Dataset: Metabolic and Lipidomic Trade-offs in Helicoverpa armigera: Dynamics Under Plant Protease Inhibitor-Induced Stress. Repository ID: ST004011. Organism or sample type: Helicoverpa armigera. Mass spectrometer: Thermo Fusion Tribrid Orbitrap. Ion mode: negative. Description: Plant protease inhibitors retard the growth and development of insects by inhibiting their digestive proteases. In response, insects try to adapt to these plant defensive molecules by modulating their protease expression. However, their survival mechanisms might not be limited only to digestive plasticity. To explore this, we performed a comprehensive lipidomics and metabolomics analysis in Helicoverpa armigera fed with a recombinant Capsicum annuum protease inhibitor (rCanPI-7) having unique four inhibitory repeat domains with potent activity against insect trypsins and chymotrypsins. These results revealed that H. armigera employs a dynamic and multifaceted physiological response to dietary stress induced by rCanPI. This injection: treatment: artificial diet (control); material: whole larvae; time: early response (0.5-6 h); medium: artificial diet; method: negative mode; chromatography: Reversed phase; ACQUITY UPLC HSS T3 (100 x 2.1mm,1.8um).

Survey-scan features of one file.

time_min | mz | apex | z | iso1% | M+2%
1.57 | 323.1685 | 2.2e4 | - | - | -
1.57 | 527.2314 | 1.6e4 | - | - | -
1.57 | 361.1995 | 1.1e4 | - | - | -
1.57 | 461.3122 | 1.1e4 | - | - | -
1.60 | 799.2517 | 8.4e4 | - | - | -
1.60 | 1191.5853 | 8.1e4 | 1 | 57 | -
1.60 | 431.2202 | 7.7e4 | 1 | 22 | -
1.60 | 379.1560 | 5.7e4 | - | - | -
1.60 | 679.2504 | 4.7e4 | - | - | -
1.60 | 725.2475 | 3.4e4 | - | - | -
1.60 | 427.3175 | 3.3e4 | 1 | 25 | -
1.60 | 653.2477 | 3.2e4 | - | - | -
1.60 | 557.2731 | 2.0e4 | - | - | -
1.60 | 481.3166 | 1.7e4 | - | - | -
1.60 | 447.1436 | 1.6e4 | - | - | -
1.60 | 681.4417 | 1.4e4 | - | - | -
1.60 | 695.2156 | 1.3e4 | - | - | -
1.66 | 461.2795 | 4.4e4 | - | - | -
1.66 | 488.2973 | 4.3e4 | - | - | -
1.66 | 680.3060 | 4.2e4 | 1 | 32 | -
1.66 | 625.4150 | 4.0e4 | - | - | -
1.66 | 1160.5291 | 3.9e4 | 1 | 50 | -
1.66 | 1138.5460 | 3.6e4 | 1 | 69 | -
1.66 | 544.2677 | 3.5e4 | 1 | 35 | -
1.66 | 737.4794 | 3.1e4 | - | - | -
1.66 | 907.4654 | 2.9e4 | - | - | -
1.66 | 481.2562 | 2.0e4 | - | - | -
1.66 | 599.2992 | 1.8e4 | - | - | -
1.66 | 311.1795 | 1.5e4 | - | - | -
1.66 | 461.2542 | 1.4e4 | - | - | -
1.66 | 423.1968 | 1.2e4 | - | - | -
1.66 | 635.4170 | 1.1e4 | - | - | -
1.66 | 566.2490 | 1.0e4 | - | - | -
1.69 | 900.5738 | 3.5e4 | - | - | -
1.69 | 789.5129 | 2.7e4 | - | - | -
1.69 | 1063.5265 | 2.4e4 | - | - | -
1.69 | 277.1443 | 1.9e4 | - | - | -
1.72 | 1112.6067 | 7.3e4 | - | - | -
1.72 | 474.2820 | 7.2e4 | - | - | -
1.72 | 520.2916 | 6.4e4 | - | - | -
1.72 | 520.2507 | 6.3e4 | - | - | -
1.72 | 1041.5443 | 5.9e4 | 1 | 57 | -
1.72 | 786.4401 | 5.6e4 | 1 | 36 | -
1.72 | 1092.5413 | 5.2e4 | 1 | 57 | 21
1.72 | 474.2895 | 4.8e4 | - | - | -
1.72 | 502.2938 | 4.8e4 | 1 | 27 | -
1.72 | 552.2864 | 4.0e4 | 1 | 27 | -
1.72 | 1079.6315 | 3.9e4 | 1 | 47 | -
1.72 | 579.2851 | 3.1e4 | - | - | -
1.72 | 520.2989 | 2.7e4 | - | - | -
1.72 | 586.2917 | 2.4e4 | - | - | -
1.72 | 832.4450 | 2.3e4 | - | - | -
1.72 | 574.1875 | 2.3e4 | - | - | -
1.72 | 620.1926 | 2.0e4 | - | - | -
1.72 | 445.2359 | 1.5e4 | - | - | -
1.72 | 646.2773 | 1.4e4 | - | - | -
1.72 | 637.4325 | 1.4e4 | - | - | -
1.72 | 471.2124 | 1.4e4 | - | - | -
1.72 | 477.3452 | 1.3e4 | - | - | -
1.72 | 808.4227 | 1.2e4 | - | - | -
1.72 | 627.2138 | 1.1e4 | - | - | -
1.75 | 1059.5678 | 7.0e4 | 1 | 56 | 20
1.75 | 971.5157 | 6.8e4 | 1 | 53 | 19
1.75 | 588.2561 | 5.7e4 | - | - | -
1.75 | 645.3048 | 5.7e4 | 1 | 33 | -
1.75 | 1039.5027 | 5.0e4 | 1 | 54 | 24
1.75 | 562.2900 | 3.8e4 | - | - | -
1.75 | 629.3328 | 3.7e4 | 1 | 34 | -
1.75 | 672.2083 | 3.4e4 | - | - | -
1.75 | 1107.4897 | 2.4e4 | 1 | 56 | -
1.75 | 699.2942 | 2.2e4 | - | - | -
1.75 | 576.2952 | 1.7e4 | - | - | -
1.75 | 588.2437 | 1.6e4 | - | - | -
1.75 | 408.3118 | 1.6e4 | - | - | -
1.75 | 656.2301 | 1.4e4 | - | - | -
1.75 | 1033.4889 | 1.3e4 | - | - | -
1.78 | 1017.5209 | 8.1e4 | 1 | 52 | 19
1.78 | 520.2461 | 7.2e4 | - | - | -
1.78 | 627.4308 | 5.7e4 | - | - | -
1.78 | 378.2497 | 5.1e4 | - | - | -
1.78 | 474.2354 | 3.7e4 | 1 | 38 | -
1.78 | 475.2445 | 3.5e4 | - | - | -
1.78 | 717.4525 | 3.0e4 | - | - | -
1.78 | 520.2393 | 2.4e4 | - | - | -
1.78 | 1127.5554 | 2.4e4 | 1 | 74 | -
1.78 | 483.3328 | 1.9e4 | - | - | -
1.78 | 583.2886 | 1.6e4 | - | - | -
1.78 | 311.1860 | 1.6e4 | - | - | -
1.78 | 572.2411 | 1.5e4 | - | - | -
1.78 | 612.2428 | 1.3e4 | - | - | -
1.78 | 1175.4774 | 1.0e4 | - | - | -
1.78 | 572.2298 | 9.9e3 | - | - | -
1.78 | 662.2963 | 9.7e3 | - | - | -
1.81 | 558.2246 | 6.8e4 | 1 | 22 | -
1.81 | 424.2466 | 6.7e4 | 1 | 33 | -
1.81 | 397.2265 | 5.7e4 | 1 | 26 | -
1.81 | 604.2203 | 5.7e4 | 1 | 28 | -
1.81 | 631.5160 | 4.8e4 | - | - | -
1.81 | 277.2173 | 4.5e4 | 1 | 32 | -
1.81 | 880.5467 | 4.4e4 | 1 | 50 | -
1.81 | 468.2724 | 3.3e4 | - | - | -
1.81 | 626.2116 | 3.2e4 | - | - | -
1.81 | 400.2703 | 2.4e4 | - | - | -
1.81 | 619.1850 | 2.3e4 | - | - | -
1.81 | 580.2883 | 2.3e4 | - | - | -
1.81 | 314.9682 | 2.2e4 | - | - | -
1.81 | 339.2540 | 2.0e4 | - | - | -
1.81 | 415.1794 | 1.8e4 | - | - | -
1.81 | 312.9709 | 1.7e4 | - | - | -
1.81 | 467.3015 | 1.7e4 | - | - | -
1.81 | 767.4600 | 1.7e4 | - | - | -
1.81 | 941.5660 | 1.6e4 | - | - | -
1.81 | 505.2013 | 1.6e4 | - | - | -
1.81 | 565.2586 | 1.6e4 | - | - | -
1.81 | 812.5079 | 1.5e4 | - | - | -
1.81 | 620.2738 | 1.4e4 | - | - | -
1.81 | 1055.4767 | 1.3e4 | - | - | -
1.83 | 830.5311 | 6.7e4 | 1 | 44 | -
1.83 | 524.2987 | 6.0e4 | 1 | 33 | -
1.83 | 441.2527 | 5.7e4 | 1 | 28 | 30
1.83 | 383.2417 | 5.7e4 | 1 | 15 | -
1.83 | 541.4227 | 5.3e4 | - | - | -
1.83 | 382.2347 | 4.4e4 | - | - | -
1.83 | 698.2904 | 4.1e4 | - | - | -
1.83 | 418.2558 | 3.3e4 | - | - | -
1.83 | 532.2218 | 2.7e4 | - | - | -
1.83 | 584.4540 | 2.4e4 | - | - | -
1.83 | 455.1859 | 2.1e4 | - | - | -
1.83 | 370.1328 | 2.1e4 | - | - | -
1.83 | 626.4751 | 2.0e4 | - | - | -
1.83 | 745.4781 | 2.0e4 | - | - | -
1.83 | 667.4371 | 1.8e4 | - | - | -
1.83 | 270.2159 | 1.7e4 | - | - | -
1.83 | 270.2149 | 1.5e4 | - | - | -
1.83 | 1028.5496 | 1.5e4 | - | - | -
1.83 | 415.3179 | 1.5e4 | - | - | -
1.83 | 396.2502 | 1.3e4 | - | - | -
1.83 | 436.2469 | 1.3e4 | - | - | -
1.83 | 399.1358 | 1.2e4 | - | - | -
1.86 | 575.2602 | 3.4e4 | - | - | -
1.86 | 391.2369 | 2.7e4 | - | - | -
1.86 | 694.1994 | 1.9e4 | - | - | -
1.86 | 589.2604 | 1.8e4 | - | - | -
1.86 | 356.2579 | 1.7e4 | - | - | -
1.86 | 766.2783 | 1.7e4 | - | - | -
1.86 | 982.5440 | 1.7e4 | - | - | -
1.86 | 852.5126 | 1.6e4 | - | - | -
1.86 | 872.5776 | 1.3e4 | - | - | -
1.86 | 622.1935 | 1.2e4 | - | - | -
1.86 | 673.2119 | 1.2e4 | - | - | -
1.86 | 621.1952 | 1.2e4 | - | - | -
1.86 | 1101.4736 | 1.1e4 | - | - | -
1.86 | 283.2278 | 1.1e4 | - | - | -
1.86 | 366.2398 | 9.2e3 | - | - | -
1.89 | 462.2630 | 6.3e4 | - | - | -
1.89 | 421.2267 | 4.0e4 | 1 | 37 | -
1.89 | 453.3221 | 3.7e4 | - | - | -
1.89 | 415.1306 | 2.2e4 | - | - | -
1.89 | 533.2882 | 1.7e4 | - | - | -
1.89 | 500.1840 | 1.2e4 | - | - | -
1.89 | 920.4997 | 1.2e4 | - | - | -
1.89 | 640.4800 | 1.1e4 | - | - | -
1.89 | 451.2289 | 9.3e3 | - | - | -
1.92 | 423.2475 | 8.5e4 | - | - | -
1.92 | 338.1947 | 7.1e4 | - | - | -
1.92 | 407.2568 | 3.4e4 | 1 | 19 | -
1.92 | 473.2649 | 2.6e4 | - | - | -
1.92 | 808.1836 | 2.1e4 | - | - | -
1.92 | 406.1820 | 2.0e4 | - | - | -
1.92 | 485.2791 | 1.5e4 | - | - | -
1.92 | 643.2483 | 1.4e4 | - | - | -
1.92 | 541.2507 | 1.3e4 | - | - | -
1.92 | 802.4881 | 1.1e4 | - | - | -
1.92 | 876.1703 | 1.0e4 | - | - | -
1.92 | 355.2498 | 9.8e3 | - | - | -
1.95 | 417.2858 | 8.4e4 | 1 | 28 | -
1.95 | 493.2572 | 5.8e4 | 1 | 24 | -
1.95 | 562.2813 | 4.2e4 | 1 | 33 | -
1.95 | 746.2127 | 4.0e4 | 1 | 34 | -
1.95 | 621.3045 | 3.5e4 | 1 | 33 | -
1.95 | 491.2345 | 2.4e4 | - | - | -
1.95 | 600.2085 | 2.2e4 | 1 | 44 | -
1.95 | 433.2808 | 1.9e4 | - | - | -
1.95 | 602.3101 | 1.7e4 | - | - | -
1.95 | 590.3105 | 1.1e4 | - | - | -
1.95 | 432.2604 | 1.1e4 | - | - | -
1.95 | 397.2707 | 1.0e4 | - | - | -
1.95 | 543.2807 | 9.9e3 | - | - | -
1.95 | 747.3744 | 9.9e3 | - | - | -
1.95 | 431.2440 | 9.7e3 | - | - | -
1.98 | 393.2759 | 5.5e4 | 1 | 22 | -
1.98 | 271.2277 | 4.2e4 | 1 | 26 | -
1.98 | 566.4424 | 3.5e4 | 1 | 30 | -
1.98 | 402.2414 | 3.1e4 | 1 | 29 | -
1.98 | 548.2994 | 2.7e4 | - | - | -
1.98 | 740.1961 | 2.2e4 | - | - | -
1.98 | 435.2479 | 2.0e4 | - | - | -
1.98 | 814.2001 | 2.0e4 | - | - | -
1.98 | 890.5411 | 1.5e4 | 1 | 57 | -
1.98 | 578.2264 | 1.5e4 | - | - | -
1.98 | 668.1966 | 1.4e4 | - | - | -
1.98 | 792.4804 | 1.3e4 | - | - | -
1.98 | 882.1874 | 1.3e4 | - | - | -
2.01 | 666.0599 | 6.7e4 | 1 | 38 | 10
2.01 | 341.2695 | 4.6e4 | 1 | 21 | -
2.01 | 674.2904 | 3.1e4 | 1 | 41 | -
2.01 | 295.2199 | 2.2e4 | - | - | -
2.01 | 445.2598 | 1.7e4 | - | - | -
2.01 | 361.1670 | 1.4e4 | - | - | -
2.01 | 620.3207 | 1.4e4 | - | - | -
2.01 | 528.2857 | 1.3e4 | - | - | -
2.01 | 478.2933 | 1.2e4 | - | - | -
2.01 | 743.4959 | 1.2e4 | - | - | -
2.01 | 532.2685 | 1.2e4 | - | - | -
2.01 | 788.5448 | 1.1e4 | 1 | 80 | -
2.01 | 270.7788 | 1.0e4 | - | - | -
2.01 | 295.2153 | 1.0e4 | - | - | -
2.01 | 812.5448 | 9.5e3 | - | - | -
2.01 | 662.2107 | 9.1e3 | - | - | -
2.04 | 378.1502 | 5.0e4 | - | - | -
2.04 | 591.4633 | 4.3e4 | 1 | 40 | -
2.04 | 440.1505 | 4.0e4 | 1 | 26 | -
2.04 | 395.1533 | 3.6e4 | - | - | -
2.04 | 331.2043 | 3.4e4 | 1 | 18 | 34
2.04 | 499.1901 | 2.7e4 | - | - | -
2.04 | 381.2647 | 2.1e4 | - | - | -
2.04 | 549.2839 | 2.0e4 | - | - | -
2.04 | 860.4673 | 2.0e4 | 1 | 35 | -
2.04 | 493.1733 | 1.6e4 | - | - | -
2.04 | 425.1858 | 1.5e4 | - | - | -
2.04 | 742.2777 | 1.4e4 | - | - | -
2.04 | 424.1558 | 1.2e4 | - | - | -
2.04 | 350.1552 | 1.1e4 | - | - | -
2.04 | 627.2998 | 1.0e4 | - | - | -
2.04 | 380.2054 | 9.9e3 | - | - | -
2.04 | 762.1865 | 9.9e3 | - | - | -
2.04 | 379.2099 | 9.4e3 | - | - | -
2.04 | 362.9410 | 9.0e3 | - | - | -
2.07 | 431.2025 | 8.6e4 | 1 | 23 | -
2.07 | 638.3311 | 5.6e4 | 1 | 31 | -
2.07 | 639.2764 | 4.8e4 | 1 | 30 | -
2.07 | 394.1452 | 4.8e4 | - | - | -
2.07 | 515.2893 | 2.6e4 | - | - | -
2.07 | 295.2375 | 2.5e4 | - | - | -
2.07 | 295.2355 | 1.9e4 | - | - | -
2.07 | 707.2643 | 1.8e4 | - | - | -
2.07 | 561.1607 | 1.6e4 | - | - | -
2.07 | 546.2837 | 1.5e4 | - | - | -
2.07 | 379.1890 | 1.4e4 | - | - | -
2.07 | 613.4452 | 1.4e4 | - | - | -
2.07 | 353.1865 | 1.1e4 | - | - | -
2.07 | 589.4477 | 1.0e4 | - | - | -
2.07 | 421.1738 | 9.5e3 | - | - | -
2.10 | 384.9351 | 3.6e4 | - | - | -
2.10 | 438.1349 | 2.8e4 | - | - | -
2.10 | 393.1374 | 2.3e4 | - | - | -
2.10 | 406.2347 | 2.1e4 | - | - | -
2.10 | 310.9308 | 1.9e4 | - | - | -
2.10 | 394.8907 | 1.9e4 | - | - | -
2.10 | 242.9434 | 1.8e4 | - | - | -
2.10 | 341.2330 | 1.8e4 | - | - | -
2.10 | 567.1773 | 1.8e4 | - | - | -
2.10 | 422.1402 | 1.7e4 | - | - | -
2.10 | 260.8736 | 1.2e4 | - | - | -
2.10 | 635.1647 | 1.1e4 | - | - | -
2.10 | 364.2492 | 1.1e4 | - | - | -
2.10 | 654.2254 | 1.0e4 | - | - | -
2.10 | 629.1480 | 9.9e3 | - | - | -
2.10 | 775.2519 | 9.7e3 | - | - | -
2.13 | 316.9477 | 4.6e4 | - | - | -
2.13 | 449.2634 | 4.5e4 | - | - | -
2.13 | 501.2234 | 4.4e4 | 1 | 26 | -
2.13 | 529.2805 | 4.0e4 | 1 | 34 | -
2.13 | 461.1590 | 3.8e4 | 1 | 23 | -
2.13 | 378.9182 | 3.1e4 | - | - | -
2.13 | 248.9603 | 2.5e4 | - | - | -
2.13 | 517.2507 | 2.2e4 | - | - | -
2.13 | 569.2105 | 2.1e4 | - | - | -
2.13 | 438.2629 | 1.9e4 | - | - | -
2.13 | 586.2377 | 1.8e4 | - | - | -
2.13 | 723.3810 | 1.8e4 | 1 | 45 | -
2.13 | 588.8978 | 1.2e4 | - | - | -
2.13 | 741.4804 | 1.1e4 | - | - | -
2.13 | 468.8968 | 1.1e4 | - | - | -
2.13 | 888.5246 | 1.0e4 | - | - | -
2.13 | 306.9189 | 1.0e4 | - | - | -
2.13 | 530.8667 | 9.2e3 | - | - | -
2.16 | 588.3309 | 2.6e4 | - | - | -
2.16 | 314.2338 | 2.0e4 | - | - | -
2.16 | 487.2466 | 1.2e4 | - | - | -
2.19 | 578.3104 | 5.5e4 | 1 | 30 | -
2.19 | 500.2787 | 3.4e4 | - | - | -
2.19 | 900.6095 | 1.8e4 | - | - | -
2.19 | 365.2697 | 1.1e4 | - | - | -
2.22 | 694.2900 | 6.6e4 | 1 | 36 | -
2.22 | 1039.6022 | 3.3e4 | 1 | 49 | -
2.25 | 814.5624 | 5.8e4 | 1 | 61 | -
2.25 | 844.5186 | 5.5e4 | 1 | 56 | -
2.25 | 560.3761 | 4.2e4 | - | - | -
2.25 | 648.2941 | 4.1e4 | 1 | 37 | -
2.25 | 993.5965 | 2.6e4 | 1 | 61 | -
2.25 | 952.5720 | 2.4e4 | - | - | -
2.25 | 710.2624 | 1.6e4 | - | - | -
2.25 | 969.5977 | 1.4e4 | - | - | -
2.28 | 802.4718 | 3.5e4 | 1 | 36 | -
2.28 | 858.5645 | 3.2e4 | 1 | 45 | -
2.28 | 479.3792 | 3.0e4 | - | - | -
2.28 | 562.3238 | 2.8e4 | - | - | -
2.28 | 594.3435 | 2.7e4 | - | - | -
2.28 | 678.3106 | 2.4e4 | - | - | -
2.28 | 599.3230 | 2.3e4 | - | - | -
2.28 | 608.3564 | 2.2e4 | - | - | -
2.28 | 1073.6362 | 2.1e4 | 1 | 48 | -
2.28 | 910.5234 | 1.8e4 | 1 | 47 | -
2.28 | 606.3414 | 1.8e4 | - | - | -
2.28 | 636.3520 | 1.4e4 | - | - | -
2.28 | 613.3396 | 1.4e4 | - | - | -
2.28 | 677.3910 | 1.2e4 | - | - | -
2.28 | 649.3246 | 1.1e4 | - | - | -
2.28 | 1015.6020 | 1.1e4 | - | - | -
2.28 | 951.5502 | 1.1e4 | - | - | -
2.28 | 1093.5841 | 1.1e4 | - | - | -
2.28 | 501.2824 | 1.0e4 | - | - | -
2.28 | 439.2668 | 9.8e3 | - | - | -
2.31 | 1074.5931 | 5.7e4 | 1 | 59 | 21
2.31 | 565.3638 | 4.2e4 | - | - | -
2.31 | 631.3486 | 3.0e4 | 1 | 46 | -
2.31 | 770.4644 | 2.7e4 | - | - | -
2.31 | 576.2044 | 2.6e4 | - | - | -
2.31 | 465.3229 | 1.9e4 | - | - | -
2.31 | 616.3043 | 1.9e4 | - | - | -
2.31 | 1125.5711 | 1.7e4 | 1 | 45 | -
2.31 | 572.3100 | 1.3e4 | - | - | -
2.31 | 476.5446 | 1.2e4 | - | - | -
2.31 | 792.5422 | 1.0e4 | - | - | -
2.31 | 1048.5767 | 1.0e4 | - | - | -
2.34 | 476.3119 | 9.0e4 | 1 | 8 | -
2.34 | 564.3716 | 7.4e4 | 1 | 35 | -
2.34 | 602.3209 | 3.5e4 | - | - | -
2.34 | 476.3180 | 3.5e4 | 1 | 22 | -
2.34 | 476.3921 | 2.3e4 | - | - | -
2.34 | 476.2352 | 1.9e4 | - | - | -
2.34 | 997.5590 | 1.8e4 | 1 | 56 | -
2.34 | 476.2279 | 1.5e4 | - | - | -
2.34 | 476.3594 | 1.4e4 | - | - | -
2.34 | 590.2597 | 1.4e4 | - | - | -
2.34 | 575.1964 | 1.3e4 | - | - | -
2.37 | 976.5518 | 4.9e4 | 1 | 35 | -
2.37 | 846.5649 | 2.3e4 | 1 | 57 | -
2.37 | 476.3405 | 1.4e4 | - | - | -
2.37 | 622.2086 | 1.1e4 | - | - | -
2.37 | 621.2011 | 9.6e3 | - | - | -
2.39 | 999.5721 | 9.1e4 | 1 | 48 | 19
2.39 | 476.1651 | 1.2e4 | - | - | -
2.39 | 480.2995 | 1.1e4 | - | - | -
2.42 | 407.2748 | 6.2e4 | - | - | -
2.42 | 476.3234 | 3.2e4 | - | - | -
2.42 | 426.2694 | 1.4e4 | 1 | 32 | -
2.42 | 600.3150 | 1.4e4 | - | - | -
2.42 | 777.5773 | 1.3e4 | - | - | -
2.42 | 931.5889 | 1.2e4 | - | - | -
2.42 | 526.2944 | 1.1e4 | - | - | -
2.45 | 507.2174 | 6.6e4 | 1 | 23 | -
2.45 | 407.3132 | 4.2e4 | 1 | 18 | -
2.45 | 468.3356 | 3.7e4 | 1 | 35 | -
2.45 | 962.5712 | 3.1e4 | 1 | 56 | 19
2.45 | 408.3098 | 2.7e4 | - | - | -
2.45 | 1004.6181 | 2.6e4 | 1 | 48 | -
2.45 | 733.4861 | 2.0e4 | 1 | 36 | -
2.45 | 407.3267 | 1.4e4 | - | - | -
2.45 | 547.3065 | 1.1e4 | - | - | -
2.48 | 596.3354 | 7.6e4 | 1 | 35 | 12
2.48 | 783.5360 | 4.9e4 | 1 | 52 | 15
2.48 | 567.2723 | 4.7e4 | 1 | 37 | -
2.48 | 564.3745 | 3.5e4 | - | - | -
2.48 | 492.3089 | 3.5e4 | 1 | 25 | -
2.48 | 479.3836 | 2.6e4 | - | - | -
2.48 | 533.3369 | 2.2e4 | 1 | 40 | -
2.48 | 479.3723 | 1.8e4 | - | - | -
2.48 | 543.3291 | 1.7e4 | - | - | -
2.48 | 473.2174 | 1.6e4 | - | - | -
2.48 | 568.3247 | 1.5e4 | - | - | -
2.48 | 535.2069 | 1.4e4 | - | - | -
2.48 | 701.4770 | 1.4e4 | - | - | -
2.48 | 521.2862 | 1.1e4 | - | - | -
2.48 | 505.2594 | 1.1e4 | - | - | -
2.48 | 580.3354 | 1.1e4 | - | - | -
2.51 | 473.2092 | 3.1e4 | - | - | -
2.51 | 485.3033 | 2.6e4 | 1 | 45 | -
2.51 | 407.2632 | 1.6e4 | - | - | -
2.51 | 409.7444 | 1.1e4 | - | - | -
2.51 | 404.8632 | 1.1e4 | - | - | -
2.51 | 837.5746 | 1.1e4 | - | - | -
2.54 | 535.3054 | 4.8e4 | 1 | 27 | -
2.54 | 476.2483 | 4.5e4 | 1 | 33 | -
2.54 | 994.6144 | 3.3e4 | - | - | -
2.54 | 485.2990 | 3.0e4 | 1 | 39 | -
2.54 | 930.5857 | 2.3e4 | - | - | -
2.54 | 407.3226 | 2.3e4 | - | - | -
2.54 | 407.2674 | 2.1e4 | - | - | -
